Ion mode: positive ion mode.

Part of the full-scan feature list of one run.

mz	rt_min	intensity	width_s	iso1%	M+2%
134.047	1.20	3.7e1	8	-	-
215.022	1.20	2.5e1	8	-	-
150.062	1.20	2.0e1	6	-	-
490.195	1.21	2.6e1	7	-	-
111.012	1.21	1.8e1	8	-	-
325.049	1.23	6.6e1	3	-	-
363.006	1.23	4.3e1	5	-	-
426.020	1.24	1.7e1	5	-	-
396.040	1.28	4.1e1	7	-	-
275.996	1.28	4.0e1	4	-	-
127.042	1.28	3.8e1	14	-	-
145.052	1.28	2.6e1	4	-	-
476.175	1.28	2.1e1	6	-	-
517.016	1.29	1.6e1	3	-	-
101.023	1.29	2.0e1	3	-	-
544.064	1.29	2.0e1	4	-	-
174.081	1.30	2.9e1	3	-	-
152.061	1.31	7.7e1	3	-	-
219.104	1.32	6.8e1	2	-	-
460.216	1.32	6.7e1	5	-	-
152.058	1.32	6.6e1	4	-	-
136.064	1.33	6.9e1	3	-	-
695.145	1.33	4.5e1	2	-	-
261.053	1.33	4.1e1	6	-	-
115.044	1.33	3.0e1	8	-	-
130.088	1.33	2.4e1	4	-	-
233.122	1.33	2.3e1	3	-	-
244.094	1.33	2.0e1	3	-	-
545.078	1.33	2.0e1	5	-	-
439.006	1.34	2.1e1	5	-	-
589.078	1.36	1.6e1	4	-	-
157.015	1.37	4.5e1	12	-	-
158.969	1.37	1.7e1	6	-	-
102.055	1.40	1.9e1	7	-	-
104.055	1.41	5.0e1	7	-	-
113.965	1.41	1.9e1	8	-	-
123.047	1.42	5.8e1	7	-	-
189.043	1.44	2.4e1	10	-	-
134.042	1.44	1.8e1	3	-	-
348.079	1.45	8.3e1	4	-	-
308.097	1.45	3.5e1	5	-	-
141.961	1.45	2.9e1	8	-	-
102.096	1.46	1.8e1	5	-	-
588.066	1.46	1.6e1	4	-	-
451.996	1.48	3.0e1	5	-	-
443.972	1.48	2.3e1	4	-	-
320.151	1.48	1.6e1	5	-	-
143.038	1.49	8.9e1	5	-	-
125.026	1.49	8.7e1	3	-	-
227.024	1.49	7.8e1	4	-	-
222.065	1.49	7.3e1	4	-	-
141.019	1.49	6.9e1	5	-	-
405.995	1.49	5.0e1	4	-	-
123.045	1.49	4.8e1	4	-	-
452.994	1.49	4.3e1	4	-	-
148.062	1.50	5.9e1	10	-	-
187.029	1.50	3.2e1	3	-	-
347.988	1.50	2.1e1	4	-	-
147.081	1.50	2.1e1	9	-	-
440.994	1.51	7.9e1	4	-	-
431.949	1.51	1.9e1	4	-	-
277.040	1.51	6.0e1	5	-	-
187.108	1.51	2.2e1	6	-	-
314.981	1.51	1.9e1	7	-	-
116.071	1.51	1.6e1	9	-	-
147.033	1.52	7.2e1	3	-	-
409.031	1.52	4.7e1	4	-	-
175.026	1.52	4.2e1	8	-	-
568.144	1.52	3.0e1	4	-	-
314.989	1.52	2.4e1	4	-	-
134.050	1.52	2.1e1	3	-	-
338.100	1.53	8.1e1	3	-	-
544.139	1.53	5.3e1	4	-	-
130.053	1.55	6.1e1	18	11	-
348.080	1.55	6.0e1	4	-	-
263.964	1.55	2.8e1	5	-	-
201.962	1.55	2.4e1	6	-	-
166.071	1.55	2.2e1	4	-	-
188.101	1.56	1.7e1	5	-	-
277.036	1.56	4.1e1	3	-	-
346.137	1.56	1.6e1	4	-	-
113.035	1.56	1.6e1	6	-	-
130.973	1.57	2.1e1	3	-	-
228.968	1.62	2.8e1	4	-	-
275.997	1.62	1.9e1	6	-	-
127.043	1.62	1.7e1	14	-	-
130.967	1.62	2.3e1	4	-	-
121.064	1.63	2.0e1	4	-	-
228.973	1.64	3.1e1	4	-	-
130.969	1.68	2.1e1	2	-	-
104.107	1.70	2.5e1	8	-	-
124.049	1.73	3.0e1	11	-	-
147.048	1.73	2.2e1	4	-	-
102.092	1.73	2.2e1	12	-	-
141.962	1.75	5.2e1	17	-	-
348.077	1.77	4.9e1	4	-	-
158.964	1.77	3.6e1	8	-	-
121.070	1.78	2.6e1	3	-	-
124.052	1.79	3.7e1	4	-	-
130.050	1.80	8.0e1	6	-	-
385.088	1.80	4.6e1	4	-	-
290.574	1.80	2.7e1	3	-	-
128.959	1.80	1.6e1	4	-	-
130.053	1.81	8.3e1	5	-	-
696.092	1.81	5.4e1	4	-	-
538.134	1.81	5.0e1	9	-	-
337.091	1.81	3.2e1	3	-	-
323.594	1.81	2.5e1	4	-	-
635.206	1.82	2.6e1	3	-	-
673.198	1.82	2.2e1	3	-	-
169.015	1.83	3.0e1	3	-	-
816.293	1.84	3.8e1	3	-	-
104.110	1.84	1.6e1	7	-	-
113.036	1.84	8.4e1	4	-	-
348.082	1.86	3.4e1	6	-	-
289.979	1.87	7.8e1	6	-	-
148.054	1.87	2.1e1	4	-	-
319.986	1.87	1.7e1	3	-	-
119.052	1.88	5.3e1	4	-	-
667.091	1.88	2.4e1	4	-	-
275.022	1.88	1.7e1	7	-	-
189.961	1.89	3.6e1	4	-	-
485.137	1.89	2.5e1	4	-	-
152.060	1.89	8.4e1	3	-	-
241.160	1.89	7.5e1	8	-	-
247.136	1.90	3.0e1	5	-	-
233.154	1.91	3.4e1	5	-	-
169.013	1.92	4.2e1	4	-	-
189.129	1.92	3.6e1	3	-	-
113.968	1.92	3.2e1	18	-	-
141.964	1.94	2.7e1	5	-	-
260.163	1.94	5.0e1	8	-	-
643.171	1.94	1.7e1	5	-	-
121.069	1.94	1.7e1	4	-	-
133.107	1.95	6.7e1	3	-	-
247.129	1.98	3.5e1	4	-	-
219.140	2.00	4.4e1	3	-	-
158.968	2.00	4.1e1	7	16	-
130.968	2.00	2.9e1	7	-	-
649.236	2.00	2.2e1	5	-	-
780.329	2.02	7.2e1	2	-	-
233.153	2.02	4.8e1	4	-	-
260.200	2.02	2.4e1	4	-	-
133.108	2.03	8.5e1	4	-	-
258.147	2.03	3.6e1	3	-	-
474.223	2.03	2.1e1	6	-	-
116.073	2.04	3.9e1	4	-	-
322.079	2.04	1.6e1	3	-	-
241.156	2.05	3.0e1	7	-	-
193.132	2.05	1.6e1	3	-	-
186.077	2.05	2.1e1	3	-	-
435.221	2.07	1.6e1	2	-	-
239.110	2.08	3.0e1	3	-	-
136.068	2.09	2.3e1	3	-	-
261.149	2.10	5.5e1	3	-	-
334.165	2.11	8.1e1	3	-	-
184.067	2.12	3.7e1	5	-	-
347.130	2.12	2.2e1	5	-	-
251.111	2.12	1.7e1	4	-	-
141.962	2.15	5.6e1	26	-	-
130.971	2.16	3.5e1	5	-	-
203.145	2.16	3.5e1	2	-	-
123.048	2.16	1.9e1	4	-	-
111.023	2.17	2.2e1	3	-	-
481.118	2.19	7.9e1	4	-	-
262.154	2.19	2.6e1	4	-	-
113.967	2.20	5.1e1	32	-	-
128.954	2.21	3.8e1	11	-	-
130.970	2.21	3.5e1	4	-	-
269.116	2.24	3.8e1	4	-	-
347.196	2.24	1.8e1	6	-	-
186.956	2.25	1.8e1	4	-	-
203.145	2.26	7.9e1	4	-	-
160.077	2.27	4.2e1	4	-	-
209.055	2.27	2.1e1	4	-	-
239.103	2.27	1.9e1	3	-	-
253.125	2.28	2.4e1	5	-	-
109.033	2.30	1.8e1	5	-	-
356.021	2.31	2.7e1	4	-	-
189.127	2.32	7.1e1	3	-	-
388.228	2.32	3.5e1	5	-	-
286.145	2.33	6.2e1	5	20	-
283.134	2.33	6.2e1	4	-	-
297.106	2.35	2.3e1	4	-	-
130.970	2.36	3.8e1	9	-	-
271.081	2.37	5.7e1	4	-	-
374.117	2.37	3.4e1	3	-	-
179.053	2.38	5.4e1	7	-	-
215.145	2.38	2.8e1	5	-	-
217.158	2.39	7.4e1	4	-	-
275.110	2.40	2.1e1	3	-	-
535.138	2.41	3.1e1	3	-	-
162.024	2.41	1.8e1	7	-	-
321.106	2.42	5.9e1	4	-	-
300.176	2.42	2.0e1	4	-	-
141.962	2.43	6.6e1	11	-	-
305.132	2.43	4.6e1	5	-	-
121.088	2.43	2.7e1	4	-	-
375.198	2.43	2.4e1	5	-	-
169.051	2.44	4.6e1	3	-	-
389.213	2.44	1.6e1	8	-	-
338.113	2.49	4.0e1	7	-	-
102.093	2.49	2.0e1	5	-	-
116.073	2.49	3.5e1	4	-	-
279.104	2.50	4.6e1	2	-	-
180.088	2.51	1.8e1	4	-	-
111.023	2.52	2.2e1	3	-	-
149.064	2.55	6.8e1	3	-	-
103.058	2.55	5.8e1	4	-	-
322.219	2.55	3.9e1	3	-	-
107.049	2.55	2.7e1	4	-	-
452.178	2.55	3.5e1	5	-	-
746.391	2.56	2.5e1	7	-	-
137.062	2.58	6.1e1	3	-	-
344.095	2.59	5.8e1	3	-	-
311.130	2.59	5.6e1	3	-	-
745.384	2.60	6.8e1	7	-	-
362.200	2.60	2.2e1	4	-	-
434.164	2.60	8.9e1	5	-	-
111.022	2.60	2.0e1	8	-	-
158.962	2.62	6.0e1	6	-	-
128.955	2.62	3.4e1	23	-	-
404.155	2.64	6.5e1	3	-	-
371.007	2.65	2.9e1	4	-	-
200.139	2.65	2.0e1	4	-	-
158.964	2.67	7.1e1	60	-	-
171.068	2.67	2.1e1	4	-	-
186.957	2.69	2.4e1	4	-	-
130.970	2.71	3.8e1	19	-	-
404.159	2.71	7.7e1	5	-	-
113.966	2.71	5.8e1	39	-	-
173.134	2.72	3.6e1	4	-	-
111.023	2.72	2.6e1	4	-	-
382.184	2.72	1.7e1	5	-	-
173.129	2.73	3.1e1	4	-	-
279.138	2.74	6.7e1	5	-	-
360.217	2.74	2.4e1	4	-	-
177.059	2.74	2.0e1	6	-	-
171.029	2.75	2.5e1	3	-	-
141.961	2.76	5.0e1	19	-	-
158.084	2.76	2.0e1	8	-	-
260.167	2.77	7.3e1	3	-	-
422.164	2.77	2.7e1	3	-	-
111.020	2.77	1.8e1	4	-	-
186.967	2.78	1.7e1	4	-	-
158.963	2.79	6.2e1	6	-	-
322.214	2.79	3.6e1	4	-	-
128.953	2.82	4.1e1	20	-	-
346.214	2.83	2.3e1	5	-	-
132.102	2.84	3.1e1	5	-	-
220.061	2.84	2.5e1	4	-	-
159.027	2.84	2.5e1	5	-	-
143.120	2.86	1.9e1	4	-	-
189.125	2.87	5.5e1	3	-	-
235.148	2.89	5.7e1	3	-	-
347.198	2.89	2.4e1	3	-	-
360.225	2.91	4.4e1	3	-	-
247.137	2.92	3.9e1	3	-	-
243.138	2.93	6.9e1	4	-	-
314.188	2.93	3.1e1	3	-	-
168.066	2.94	2.6e1	4	-	-
359.233	2.95	2.5e1	4	-	-
186.961	2.95	2.3e1	4	-	-
112.966	2.95	1.6e1	3	-	-
130.969	2.96	4.1e1	11	-	-
111.022	2.96	2.0e1	9	-	-
158.009	2.96	1.7e1	2	-	-
141.960	2.98	4.7e1	7	-	-
102.094	2.99	2.4e1	22	-	-
461.239	3.00	2.0e1	3	-	-
130.972	3.04	3.1e1	6	-	-
141.962	3.06	5.1e1	24	-	-
757.209	3.06	1.9e1	5	-	-
253.122	3.09	5.9e1	3	-	-
116.071	3.09	1.6e1	5	-	-
111.019	3.10	1.8e1	4	-	-
379.149	3.11	4.2e1	5	-	-
280.133	3.11	2.1e1	3	-	-
186.961	3.13	2.2e1	7	-	-
158.965	3.17	7.2e1	13	-	-
111.989	3.18	1.6e1	2	-	-
146.062	3.19	5.9e1	3	-	-
209.095	3.20	2.5e1	4	-	-
353.096	3.22	6.7e1	2	-	-
483.047	3.22	5.6e1	4	-	-
443.030	3.22	3.6e1	3	-	-
406.140	3.23	6.0e1	4	-	-
231.071	3.23	1.9e1	4	-	-
158.080	3.23	1.7e1	2	-	-
166.089	3.24	2.4e1	6	-	-
599.173	3.25	5.1e1	4	-	-
115.078	3.25	2.0e1	3	-	-
113.969	3.26	5.1e1	11	-	-
563.267	3.26	2.2e1	4	-	-
342.216	3.28	2.3e1	4	-	-
338.093	3.30	8.5e1	3	-	-
420.150	3.30	5.1e1	4	-	-
362.196	3.30	1.9e1	2	-	-
375.234	3.31	1.8e1	4	-	-
158.964	3.32	7.3e1	36	-	-
419.125	3.32	5.1e1	3	-	-
171.068	3.32	5.0e1	3	-	-
170.060	3.32	1.9e1	4	-	-
227.172	3.34	3.4e1	2	-	-
758.241	3.35	4.2e1	3	-	-
604.190	3.35	3.7e1	3	-	-
730.176	3.36	4.9e1	2	-	-
347.147	3.37	3.0e1	2	-	-
145.087	3.37	2.8e1	3	-	-
526.219	3.37	1.9e1	2	-	-
743.219	3.38	3.5e1	4	-	-
581.166	3.39	4.9e1	4	-	-
552.587	3.40	2.1e1	4	-	-
186.956	3.42	2.2e1	4	-	-
147.048	3.42	2.2e1	3	-	-
449.170	3.43	6.3e1	3	-	-
130.970	3.43	4.4e1	17	-	-
259.121	3.43	3.5e1	8	-	-
161.063	3.43	1.6e1	2	-	-
155.006	3.44	1.7e1	5	-	-
141.960	3.48	4.6e1	3	-	-
111.023	3.48	3.1e1	10	-	-
113.965	3.49	5.7e1	17	-	-
374.243	3.49	3.4e1	3	-	-
613.171	3.50	2.9e1	3	-	-
457.123	3.54	8.2e1	4	-	-
595.310	3.54	3.4e1	3	-	-
236.097	3.54	2.7e1	3	-	-
114.972	3.54	1.7e1	4	-	-
263.133	3.54	1.6e1	5	-	-
117.092	3.55	6.0e1	2	-	-
127.076	3.55	4.9e1	4	-	-
363.107	3.55	4.0e1	3	-	-
325.152	3.55	2.5e1	3	-	-
102.093	3.55	2.2e1	20	-	-
436.177	3.56	7.2e1	5	-	-
262.112	3.57	3.1e1	4	-	-
1215.238	3.60	8.5e1	3	61	-
437.186	3.60	2.5e1	11	-	-
675.096	3.60	1.9e1	3	-	-
461.111	3.60	1.8e1	4	-	-
608.116	3.62	7.5e1	4	85	-
603.137	3.62	4.2e1	4	-	-
130.160	3.63	1.6e1	5	-	-
727.214	3.64	8.3e1	5	49	-
111.019	3.64	2.1e1	3	-	-
436.180	3.65	7.4e1	5	-	-
468.126	3.66	3.2e1	4	-	-
565.163	3.66	2.9e1	3	-	-
450.119	3.67	4.8e1	3	-	-
186.960	3.68	2.7e1	8	-	-
158.005	3.69	1.9e1	7	-	-
147.050	3.70	3.8e1	3	-	-
102.091	3.70	2.0e1	2	-	-
616.263	3.70	2.7e1	2	-	-
383.156	3.70	2.1e1	4	-	-
773.217	3.71	7.9e1	3	-	-
437.202	3.72	7.7e1	2	-	-
113.966	3.73	5.5e1	15	-	-
141.962	3.73	4.7e1	16	-	-
154.999	3.73	2.2e1	6	-	-
420.262	3.74	3.5e1	3	43	-
667.855	3.75	4.2e1	3	-	-
245.190	3.76	5.8e1	4	-	-
111.021	3.76	3.0e1	15	-	-
452.177	3.77	7.5e1	3	-	-
186.960	3.77	2.2e1	6	-	-
433.122	3.78	2.2e1	5	-	-
158.006	3.78	1.7e1	4	-	-
597.159	3.79	7.0e1	7	-	-
263.142	3.79	1.8e1	6	-	-
724.058	3.79	1.7e1	7	59	-
680.075	3.80	5.0e1	3	-	-
1795.350	3.81	3.2e1	4	-	-
1794.396	3.81	2.6e1	3	-	-
607.619	3.81	4.3e1	4	-	-
681.085	3.81	4.3e1	4	-	-
608.620	3.81	4.3e1	4	-	-
177.056	3.82	4.5e1	4	-	-
473.264	3.84	2.7e1	4	-	-
461.107	3.84	2.3e1	7	-	-
406.172	3.85	8.9e1	13	31	-
564.141	3.85	7.6e1	4	-	-
1214.223	3.86	8.8e1	5	106	-
634.070	3.86	8.4e1	4	57	-
609.114	3.86	4.5e1	4	-	-
580.582	3.86	3.1e1	4	-	-
988.341	3.86	2.5e1	3	-	-
603.140	3.86	5.5e1	7	-	-
102.094	3.86	2.2e1	5	-	-
615.131	3.86	2.1e1	6	-	-
600.112	3.87	3.9e1	5	51	-
189.127	3.87	2.6e1	4	-	-
440.118	3.87	2.2e1	3	-	-
302.214	3.87	2.0e1	3	-	-
591.609	3.88	2.5e1	2	-	-
1168.313	3.88	1.6e1	3	-	-
625.180	3.89	3.4e1	3	-	-
568.820	3.89	2.8e1	2	-	-
328.230	3.89	2.0e1	4	-	-
